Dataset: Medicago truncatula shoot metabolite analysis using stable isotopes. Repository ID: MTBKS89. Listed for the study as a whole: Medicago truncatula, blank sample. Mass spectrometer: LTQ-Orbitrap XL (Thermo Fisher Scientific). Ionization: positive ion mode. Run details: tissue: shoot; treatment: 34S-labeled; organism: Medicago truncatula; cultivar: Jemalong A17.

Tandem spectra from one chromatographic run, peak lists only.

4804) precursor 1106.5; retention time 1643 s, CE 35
# m 5-25%
421.4 / 439.2 / 567.2 / 603.0 / 613.0 / 615.2 / 631.4 / 633.2 / 648.5 / 678.7 / 780.9 / 807.0 / 824.2 / 956.8
# s 25-100%
457.3 / 503.0 / 649.1 / 824.9

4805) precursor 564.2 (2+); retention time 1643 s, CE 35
# w 0-5%
453.3 / 454.2 / 489.4 / 541.2 / 542.3 / 643.1 / 699.2 / 977.4
# m 5-25%
410.3 / 458.4 / 467.2 / 476.2 / 546.2 / 555.3 / 625.1 / 717.1 / 849.1
# s 25-100%
498.2

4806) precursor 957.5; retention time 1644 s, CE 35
# s 25-100%
353.1 / 439.2 / 461.5 / 587.5 / 619.2 / 667.5 / 752.1 / 765.7 / 776.8 / 794.6 / 860.5 / 869.4 / 877.4 / 911.4 / 913.4 / 921.4 / 925.2 / 939.6

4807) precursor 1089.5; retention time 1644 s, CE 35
# m 5-25%
643.4 / 913.3 / 1002.1 / 1053.4
# s 25-100%
592.3 / 669.2 / 715.6 / 731.5 / 732.3 / 864.9 / 871.5 / 873.4 / 889.4 / 927.9 / 933.8 / 1018.8 / 1045.4 / 1071.3

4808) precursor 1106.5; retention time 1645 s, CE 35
# m 5-25%
412.7 / 443.1 / 599.0 / 797.0 / 819.6 / 820.9 / 841.6 / 922.3 / 927.1 / 931.6 / 1017.6 / 1059.6 / 1078.7
# s 25-100%
544.5 / 855.1 / 1063.2 / 1075.0 / 1089.0

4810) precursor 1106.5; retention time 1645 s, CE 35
# m 5-25%
439.4 / 485.2 / 502.5 / 567.2 / 603.0 / 612.8 / 615.2 / 631.2 / 633.2 / 648.6 / 678.8 / 781.0 / 824.2 / 956.8
# s 25-100%
457.2 / 503.2 / 649.2 / 825.0

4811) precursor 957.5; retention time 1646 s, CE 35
# m 5-25%
525.7 / 691.1 / 750.8 / 870.2 / 903.5
# s 25-100%
587.2 / 601.5 / 644.3 / 688.7 / 763.6 / 781.6 / 795.2 / 825.1 / 895.3 / 897.4 / 913.5 / 925.4 / 939.4

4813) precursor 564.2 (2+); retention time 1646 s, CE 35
# w 0-5%
453.2 / 454.3 / 541.1 / 643.2
# m 5-25%
410.3 / 423.3 / 445.3 / 458.3 / 467.2 / 489.3 / 542.2 / 546.3 / 555.3 / 625.1 / 699.3 / 717.4
# s 25-100%
476.2 / 498.3

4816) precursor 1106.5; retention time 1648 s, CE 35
# m 5-25%
411.1 / 439.3 / 567.1 / 603.0 / 612.9 / 615.1 / 631.5 / 648.6 / 661.1 / 678.9 / 781.1 / 807.1 / 956.0 / 956.8
# s 25-100%
457.1 / 503.1 / 649.3 / 824.7

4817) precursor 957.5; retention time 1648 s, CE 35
# m 5-25%
427.6 / 463.3 / 536.5 / 549.2 / 721.3 / 892.5 / 912.6
# s 25-100%
590.5 / 668.4 / 734.2 / 765.4 / 781.6 / 803.8 / 897.8 / 899.6 / 913.5 / 928.3 / 939.8

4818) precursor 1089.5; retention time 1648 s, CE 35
# m 5-25%
553.6 / 589.4 / 607.4 / 663.2 / 772.6 / 833.0 / 876.3 / 1025.9 / 1057.2
# s 25-100%
588.1 / 695.7 / 716.3 / 815.6 / 894.4 / 913.2 / 1043.9 / 1045.4 / 1071.5

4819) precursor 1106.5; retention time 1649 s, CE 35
# s 25-100%
375.1 / 457.1 / 553.1 / 649.3 / 679.0 / 752.7 / 785.5 / 824.8 / 876.5 / 903.4 / 914.0 / 995.7 / 1003.4 / 1061.9 / 1063.5 / 1071.3 / 1088.6 / 1089.5

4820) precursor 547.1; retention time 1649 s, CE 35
# s 25-100%
299.2

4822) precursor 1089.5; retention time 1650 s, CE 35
# m 5-25%
389.3 / 466.8 / 485.1 / 588.3 / 823.4 / 1045.4 / 1046.4
# s 25-100%
437.2 / 455.3 / 613.1 / 630.7 / 649.1 / 781.0 / 912.8 / 913.8 / 933.9 / 941.7 / 1070.9

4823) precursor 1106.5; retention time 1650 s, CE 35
# m 5-25%
421.4 / 598.4 / 747.0 / 782.6 / 896.7 / 910.6 / 974.6 / 1060.3 / 1073.8
# s 25-100%
374.7 / 457.4 / 614.6 / 649.1 / 888.3 / 948.9 / 1077.7 / 1079.0 / 1088.5

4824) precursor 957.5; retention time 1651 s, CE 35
# s 25-100%
428.4 / 463.5 / 465.5 / 505.3 / 601.4 / 619.6 / 685.4 / 715.2 / 740.7 / 775.9 / 781.7 / 873.9 / 895.8 / 897.3 / 909.9 / 913.7 / 939.4 / 940.6

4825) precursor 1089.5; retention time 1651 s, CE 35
# m 5-25%
326.4 / 644.8 / 883.3 / 914.4 / 922.1 / 1046.6 / 1076.8
# s 25-100%
448.2 / 874.1 / 915.6 / 936.6 / 940.3 / 984.8 / 1002.0 / 1026.8 / 1056.7 / 1058.4 / 1072.6

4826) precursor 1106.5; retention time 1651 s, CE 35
# s 25-100%
588.4 / 665.5 / 697.4 / 819.7 / 863.0 / 864.7 / 890.2 / 898.6 / 914.5 / 915.5 / 932.7 / 939.3 / 950.0 / 975.6 / 996.6 / 1063.7 / 1078.9 / 1079.7

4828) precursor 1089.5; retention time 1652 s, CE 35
# s 25-100%
437.6 / 439.1 / 457.2 / 557.1 / 567.6 / 613.2 / 679.1 / 757.1 / 825.2 / 873.1 / 913.2 / 925.8 / 1023.5 / 1058.4 / 1060.9 / 1063.3 / 1071.6 / 1072.8

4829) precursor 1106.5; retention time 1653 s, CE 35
# m 5-25%
457.4 / 559.2 / 630.8 / 723.6 / 758.7 / 862.4 / 863.3 / 882.6 / 991.6 / 994.4 / 1044.6 / 1047.7 / 1062.8 / 1077.9
# s 25-100%
815.6 / 888.4 / 956.3 / 1091.4

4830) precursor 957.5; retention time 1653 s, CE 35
# m 5-25%
429.4 / 657.5 / 780.7 / 855.6
# s 25-100%
341.1 / 363.1 / 491.5 / 629.0 / 661.1 / 749.0 / 759.9 / 795.4 / 817.3 / 852.0 / 865.9 / 908.5 / 913.8 / 939.7

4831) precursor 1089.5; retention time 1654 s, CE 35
# m 5-25%
468.6 / 645.5 / 705.3 / 731.5 / 741.4 / 746.3 / 767.4 / 774.0 / 784.6 / 820.2 / 830.1 / 1039.6 / 1058.7
# s 25-100%
606.2 / 910.4 / 961.9 / 1058.0 / 1072.2

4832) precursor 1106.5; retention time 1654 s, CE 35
# s 25-100%
415.5 / 514.3 / 649.0 / 650.0 / 681.3 / 723.4 / 766.7 / 881.3 / 898.0 / 931.8 / 939.5 / 972.0 / 987.4 / 995.9 / 1063.7 / 1075.6 / 1078.5 / 1089.4

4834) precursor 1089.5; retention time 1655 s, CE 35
# s 25-100%
423.5 / 437.3 / 455.4 / 457.4 / 502.8 / 583.3 / 613.4 / 631.4 / 637.5 / 648.7 / 649.5 / 941.7 / 990.9 / 1045.7 / 1070.6 / 1071.5 / 1072.6 / 1075.2

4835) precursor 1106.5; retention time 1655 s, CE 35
# s 25-100%
457.1 / 502.4 / 613.0 / 649.1 / 678.9 / 712.2 / 744.7 / 779.5 / 825.1 / 888.5 / 890.8 / 965.9 / 995.7 / 1008.1 / 1074.2 / 1076.1 / 1084.5 / 1095.1

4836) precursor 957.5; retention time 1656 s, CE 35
# s 25-100%
432.4 / 497.1 / 499.4 / 542.4 / 603.5 / 631.4 / 632.6 / 647.3 / 745.5 / 760.3 / 769.3 / 799.6 / 877.6 / 896.7 / 913.5 / 923.5 / 925.4 / 939.7

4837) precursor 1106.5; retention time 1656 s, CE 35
# s 25-100%
444.2 / 485.0 / 612.7 / 633.4 / 649.1 / 763.0 / 779.4 / 781.0 / 825.2 / 849.3 / 895.0 / 949.0 / 957.5 / 959.2 / 969.5 / 1063.4 / 1075.2 / 1089.2

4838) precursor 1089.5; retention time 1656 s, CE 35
# s 25-100%
433.3 / 551.8 / 580.0 / 611.4 / 612.3 / 719.5 / 821.6 / 910.7 / 942.4 / 958.4 / 1008.3 / 1028.6 / 1043.5 / 1044.4 / 1046.2 / 1059.2 / 1060.4 / 1072.8

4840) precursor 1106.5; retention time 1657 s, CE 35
# m 5-25%
439.3 / 485.1 / 567.3 / 603.2 / 612.9 / 615.1 / 631.4 / 632.8 / 634.7 / 679.0 / 781.1 / 807.0 / 824.2 / 957.0
# s 25-100%
457.2 / 503.0 / 649.0 / 824.9

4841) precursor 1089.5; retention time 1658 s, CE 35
# m 5-25%
563.5 / 681.1 / 713.0 / 800.6 / 906.9 / 913.1 / 915.0 / 948.8 / 1017.7 / 1071.5
# s 25-100%
592.8 / 771.5 / 803.6 / 915.8 / 966.3 / 1001.5 / 1043.6 / 1045.4

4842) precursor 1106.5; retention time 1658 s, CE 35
# s 25-100%
469.6 / 529.0 / 533.5 / 638.6 / 649.7 / 650.4 / 745.5 / 841.7 / 857.8 / 931.4 / 949.5 / 1021.7 / 1025.1 / 1033.1 / 1045.5 / 1069.6 / 1071.0 / 1075.5

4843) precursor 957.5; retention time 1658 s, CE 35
# m 5-25%
511.8 / 610.7 / 689.1 / 732.7 / 747.6 / 767.1 / 871.8 / 895.5 / 901.3 / 906.5 / 910.3 / 912.4 / 925.3 / 936.6
# s 25-100%
897.3 / 898.3 / 909.6 / 913.4

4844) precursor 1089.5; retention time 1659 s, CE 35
# m 5-25%
351.2 / 663.5 / 709.0 / 756.9 / 833.3 / 914.5 / 1001.2 / 1027.2 / 1044.9 / 1047.8
# s 25-100%
818.5 / 841.3 / 855.3 / 898.2 / 1018.4 / 1046.1 / 1046.7 / 1072.4

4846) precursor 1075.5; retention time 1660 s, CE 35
# m 5-25%
439.3 / 440.9 / 567.0 / 631.4 / 634.8 / 664.8 / 796.9 / 1055.4 / 1057.6
# s 25-100%
457.2 / 503.0 / 603.0 / 612.8 / 648.5 / 649.3 / 780.8 / 810.8 / 942.6

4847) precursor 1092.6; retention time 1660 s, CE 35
# m 5-25%
643.1 / 712.3 / 1049.6 / 1083.3
# s 25-100%
459.9 / 532.0 / 578.7 / 763.6 / 884.3 / 894.2 / 971.3 / 1048.5 / 1056.6 / 1060.0 / 1063.7 / 1073.1 / 1074.1 / 1074.9

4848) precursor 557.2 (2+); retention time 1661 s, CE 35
# m 5-25%
423.4 / 436.4 / 445.3 / 449.4 / 454.3 / 460.4 / 469.2 / 482.2 / 492.0 / 535.3 / 539.3 / 643.1 / 703.4 / 981.3
# s 25-100%
467.3 / 476.2 / 491.3 / 951.4

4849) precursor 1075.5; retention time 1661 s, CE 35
# m 5-25%
391.8 / 665.4 / 689.6 / 717.4 / 747.8 / 870.1 / 878.2 / 881.3 / 900.0 / 946.4 / 988.7 / 995.9 / 1004.0 / 1044.7
# s 25-100%
1040.2 / 1043.9 / 1047.5 / 1058.2

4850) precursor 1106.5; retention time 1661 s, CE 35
# m 5-25%
481.3 / 855.5
# s 25-100%
603.2 / 605.4 / 649.2 / 677.6 / 810.1 / 858.5 / 859.3 / 929.7 / 938.7 / 956.9 / 995.3 / 1062.3 / 1066.6 / 1088.6 / 1091.7 / 1095.0

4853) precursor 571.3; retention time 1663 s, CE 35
# w 0-5%
413.4 / 466.7 / 540.6
# m 5-25%
201.3 / 269.3 / 323.3 / 432.3 / 467.4 / 517.3 / 526.2 / 527.3 / 534.4 / 562.2
# s 25-100%
287.2 / 305.2 / 535.2 / 552.6 / 553.3

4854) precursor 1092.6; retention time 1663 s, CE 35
# s 25-100%
467.6 / 530.1 / 619.2 / 647.4 / 680.2 / 681.3 / 713.9 / 763.5 / 801.8 / 885.8 / 911.1 / 928.4 / 960.8 / 1013.1 / 1028.4 / 1030.4 / 1060.2 / 1074.5

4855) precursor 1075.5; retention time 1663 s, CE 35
# m 5-25%
592.8 / 905.5 / 1013.6
# s 25-100%
744.7 / 754.8 / 757.8 / 787.6 / 804.6 / 861.7 / 865.6 / 909.0 / 979.2 / 995.3 / 1015.2 / 1026.3 / 1032.6 / 1044.4 / 1058.3

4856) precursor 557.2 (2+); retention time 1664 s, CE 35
# m 5-25%
423.4 / 449.0 / 451.4 / 454.4 / 469.3 / 471.3 / 482.3 / 513.3 / 539.3 / 583.2 / 625.1 / 643.1
# s 25-100%
445.4 / 460.3 / 467.2 / 476.2 / 491.4 / 951.5

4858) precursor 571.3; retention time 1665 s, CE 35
# w 0-5%
173.2 / 213.2 / 271.3 / 289.2 / 391.1 / 491.2 / 499.3 / 525.4
# m 5-25%
201.2 / 269.2 / 517.3 / 534.6 / 552.3
# s 25-100%
287.2 / 305.2 / 323.0 / 535.3 / 553.1

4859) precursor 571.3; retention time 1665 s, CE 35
# m 5-25%
323.3 / 396.2 / 411.1 / 523.3 / 527.6 / 541.7 / 555.3 / 563.5
# s 25-100%
305.3 / 306.2 / 324.4 / 518.1 / 528.4 / 529.4 / 536.2 / 540.1 / 553.7 / 554.3

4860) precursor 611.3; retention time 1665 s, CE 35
# m 5-25%
549.5 / 567.5 / 575.4
# s 25-100%
593.4

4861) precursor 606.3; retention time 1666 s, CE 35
# m 5-25%
315.6 / 385.4 / 477.4 / 518.1 / 571.0 / 574.6 / 587.5
# s 25-100%
305.0 / 358.3 / 543.2 / 560.1 / 562.3 / 565.5 / 583.3 / 588.3 / 589.4 / 590.5 / 597.5

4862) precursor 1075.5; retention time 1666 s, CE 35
# s 25-100%
367.6 / 695.2 / 696.3 / 708.9 / 731.2 / 803.2 / 804.2 / 809.6 / 869.5 / 881.1 / 898.8 / 899.4 / 999.4 / 1000.4 / 1013.5 / 1029.6 / 1031.1 / 1043.3

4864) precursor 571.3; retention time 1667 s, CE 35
# w 0-5%
213.2 / 215.3 / 219.3 / 271.3 / 289.3 / 391.0 / 491.4 / 499.4
# m 5-25%
201.2 / 269.3 / 517.3 / 534.5 / 552.3
# s 25-100%
287.2 / 305.3 / 323.0 / 535.1 / 553.0

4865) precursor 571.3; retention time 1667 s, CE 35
# m 5-25%
269.4 / 287.3 / 306.3 / 323.2 / 377.4 / 395.4 / 413.3 / 485.3 / 517.1 / 527.3 / 529.4 / 536.2 / 540.0 / 555.3
# s 25-100%
305.3 / 535.1 / 553.0 / 554.2

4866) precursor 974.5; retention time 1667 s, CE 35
# w 0-5%
485.2
# m 5-25%
395.6 / 421.4 / 439.3 / 503.0 / 549.1 / 567.4 / 585.2 / 603.1 / 612.9 / 631.4 / 661.3 / 678.8 / 788.9 / 825.1 / 956.5
# s 25-100%
457.3 / 649.1

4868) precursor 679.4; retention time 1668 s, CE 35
# w 0-5%
303.2 / 345.2 / 482.2 / 514.1 / 538.3 / 555.3 / 597.1 / 646.4
# m 5-25%
439.3 / 457.3 / 503.2 / 526.2 / 615.4 / 629.1 / 633.3
# s 25-100%
556.2 / 647.2 / 661.1

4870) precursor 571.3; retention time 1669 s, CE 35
# w 0-5%
199.1 / 213.2 / 271.2 / 289.2 / 373.3 / 390.9 / 395.5 / 491.2 / 499.4
# m 5-25%
201.3 / 269.3 / 517.3 / 552.3
# s 25-100%
287.3 / 305.2 / 323.1 / 535.0 / 553.0

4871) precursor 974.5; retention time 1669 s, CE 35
# m 5-25%
411.4 / 421.3 / 439.2 / 485.2 / 502.6 / 549.0 / 631.5 / 632.6 / 633.3 / 661.3 / 679.2 / 807.3 / 824.6
# s 25-100%
457.2 / 503.3 / 567.2 / 603.0 / 649.0

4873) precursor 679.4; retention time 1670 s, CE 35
# w 0-5%
345.2 / 423.3 / 485.2 / 512.2 / 597.1 / 629.4 / 643.4
# m 5-25%
439.4 / 457.4 / 503.2 / 514.1 / 526.2 / 615.2 / 633.3 / 660.6
# s 25-100%
556.2 / 647.2 / 661.3

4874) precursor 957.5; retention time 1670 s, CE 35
# m 5-25%
277.5 / 425.4 / 444.3 / 457.4 / 633.5 / 691.5 / 737.5 / 881.1 / 894.5 / 925.4
# s 25-100%
443.4 / 744.9 / 763.6 / 784.8 / 795.5 / 821.6 / 913.7 / 939.3

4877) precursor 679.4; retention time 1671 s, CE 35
# w 0-5%
456.7 / 643.1
# m 5-25%
345.2 / 439.5 / 457.4 / 482.2 / 485.2 / 502.6 / 503.3 / 526.3 / 597.2 / 629.3 / 633.5 / 660.5
# s 25-100%
556.3 / 615.2 / 647.1 / 661.3

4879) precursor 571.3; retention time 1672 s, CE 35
# w 0-5%
189.2 / 217.2 / 499.2 / 509.4 / 527.1
# m 5-25%
201.3 / 213.2 / 269.2 / 287.2 / 323.2 / 377.5 / 395.5 / 413.5 / 517.2 / 552.3
# s 25-100%
305.2 / 535.2 / 553.2

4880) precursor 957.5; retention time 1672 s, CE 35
# m 5-25%
342.5 / 511.2 / 551.2 / 563.5 / 614.4 / 695.4 / 749.4 / 795.5 / 914.0 / 921.3 / 939.5
# s 25-100%
443.4 / 444.1 / 553.1 / 869.5 / 875.5 / 889.7 / 913.3

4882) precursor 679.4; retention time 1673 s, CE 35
# w 0-5%
597.3
# m 5-25%
377.5 / 411.3 / 423.2 / 439.4 / 441.3 / 456.9 / 633.1 / 643.3 / 646.7 / 660.3
# s 25-100%
457.5 / 485.1 / 503.2 / 556.2 / 615.2 / 647.3 / 661.1

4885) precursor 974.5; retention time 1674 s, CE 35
# m 5-25%
397.8 / 421.7 / 439.5 / 549.2 / 603.0 / 629.4 / 631.6 / 632.7 / 727.5 / 811.2 / 827.2 / 850.5 / 926.5 / 955.7
# s 25-100%
457.2 / 503.1 / 567.2 / 648.9
